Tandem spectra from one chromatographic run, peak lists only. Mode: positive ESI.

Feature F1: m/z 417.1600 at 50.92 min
146.989:50 164.955:48 211.006:39 215.150:31 228.932:44 279.111:99 305.023:157 335.240:137 361.086:999 387.223:67

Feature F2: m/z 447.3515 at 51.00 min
85.107:205 99.122:190 141.092:763 149.062:65 195.158:147 289.088:999 307.233:462 429.313:243 430.839:222 447.354:141

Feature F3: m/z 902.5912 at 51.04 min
601.691:52 603.634:999 621.404:46 629.567:49 772.563:72 856.131:95 874.672:40 884.425:159 885.728:433 890.995:49

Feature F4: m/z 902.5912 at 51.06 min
547.388:43 601.639:93 603.569:999 817.036:49 818.334:53 842.513:103 845.488:43 866.246:51 884.904:64 885.831:177

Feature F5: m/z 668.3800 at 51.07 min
272.212:35 280.120:34 336.184:46 337.186:33 510.194:161 511.196:239 566.259:33 567.260:124 622.319:137 623.323:999

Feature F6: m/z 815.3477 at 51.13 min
194.979:999 657.182:37 673.544:36 771.476:34 780.681:77 796.780:31 797.805:142

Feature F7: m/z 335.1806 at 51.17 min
205.154:155 213.170:66 215.224:141 223.054:350 233.108:77 243.160:487 271.248:408 277.157:168 279.093:999 317.211:149

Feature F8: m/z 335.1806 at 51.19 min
149.048:63 205.114:63 213.236:69 223.051:290 243.193:463 271.214:333 277.169:105 279.113:999 281.162:62 317.396:145

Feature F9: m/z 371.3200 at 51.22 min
111.101:70 128.985:370 147.017:300 195.010:120 241.115:248 259.131:999 259.832:52 329.020:459 353.143:174 354.986:385

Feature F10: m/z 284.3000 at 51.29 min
158.156:363 172.028:109 223.048:71 228.089:76 229.040:191 247.287:44 249.264:480 256.303:384 266.309:256 267.272:999

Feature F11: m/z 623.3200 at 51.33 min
273.199:77 336.166:88 417.155:212 433.183:154 434.175:284 435.212:99 510.215:207 511.226:357 566.256:307 567.271:999

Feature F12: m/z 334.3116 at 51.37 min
215.250:211 222.861:116 274.188:351 276.255:176 277.282:292 279.203:999 293.049:159 306.203:207 316.288:895 317.101:633

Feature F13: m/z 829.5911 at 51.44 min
219.206:999 309.325:159 572.503:156 573.556:412 574.463:174 771.881:257 785.183:127 787.382:143 811.738:320 812.901:310

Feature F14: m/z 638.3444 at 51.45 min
188.878:69 277.868:65 279.907:67 325.993:73 335.373:67 394.091:95 525.181:78 526.186:295 581.247:107 582.251:999

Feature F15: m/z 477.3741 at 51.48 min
225.023:127 393.221:106 403.389:131 405.370:118 417.440:202 419.441:145 432.453:101 435.022:88 459.491:999 460.466:537

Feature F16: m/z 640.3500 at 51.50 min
244.909:38 433.317:56 467.331:49 577.694:73 583.323:98 584.391:291 605.424:52 622.311:154 623.406:999 631.649:57

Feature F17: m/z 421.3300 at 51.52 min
127.095:304 128.139:402 275.267:204 276.150:479 277.117:525 294.338:243 295.098:390 309.141:253 403.366:999 404.416:257

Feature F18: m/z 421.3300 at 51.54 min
127.143:320 128.130:274 275.342:157 276.274:468 277.209:460 291.116:226 294.258:151 295.106:482 309.091:353 403.449:999

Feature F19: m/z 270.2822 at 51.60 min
158.156:337 270.282:999

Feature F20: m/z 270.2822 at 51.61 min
111.091:30 158.134:999 195.917:43 252.105:176 253.174:70

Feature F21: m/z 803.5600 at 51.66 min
219.179:999 220.144:874 221.161:171 437.977:91 618.440:97 687.905:80 726.934:79 730.530:184 785.364:723 786.482:497

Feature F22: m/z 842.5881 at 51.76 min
585.731:600 587.527:801 599.832:336 781.366:358 784.893:471 811.813:499 812.630:388 824.435:999 825.239:751 826.171:329

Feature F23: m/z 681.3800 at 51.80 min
397.418:94 621.423:288 622.524:999 623.466:121 628.338:262 646.267:367 663.884:189 669.499:178 672.228:123 673.028:202

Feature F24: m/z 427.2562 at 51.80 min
194.998:205 197.014:320 210.993:311 213.008:337 214.988:269 229.004:710 265.077:494 281.072:395 297.067:196 427.255:999

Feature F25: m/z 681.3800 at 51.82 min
586.521:95 616.360:164 621.745:294 622.401:999 623.364:135 628.352:191 646.148:77 661.509:116 663.470:350 664.450:81

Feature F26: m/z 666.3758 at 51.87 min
215.145:31 223.054:31 271.208:68 279.117:82 335.180:101 433.158:45 453.128:70 509.190:396 565.254:160 621.316:999

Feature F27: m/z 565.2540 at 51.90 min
215.111:41 241.241:42 271.216:109 279.144:55 335.168:195 453.148:81 509.214:999

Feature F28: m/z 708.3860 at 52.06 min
184.075:523 185.080:157 190.141:79 229.837:77 279.118:192 433.157:326 453.130:120 495.271:75 509.189:511 621.315:999

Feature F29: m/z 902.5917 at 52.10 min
579.762:39 601.454:46 602.480:70 603.630:999 605.640:122 629.609:70 744.126:70 745.000:40 842.900:65 885.890:243

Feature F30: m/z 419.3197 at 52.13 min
85.091:237 113.058:69 127.020:680 141.142:65 149.030:93 261.089:158 275.062:999 289.235:158 293.121:231 307.164:30

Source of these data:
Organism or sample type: Mus musculus
MS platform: LTQ Orbitrap Velos
Preparation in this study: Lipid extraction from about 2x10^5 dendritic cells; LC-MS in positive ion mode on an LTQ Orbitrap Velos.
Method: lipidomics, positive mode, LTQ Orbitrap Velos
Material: dendritic cells
Time: 4 h
Treatment: West Nile virus wild type (WNV-NY)
Study: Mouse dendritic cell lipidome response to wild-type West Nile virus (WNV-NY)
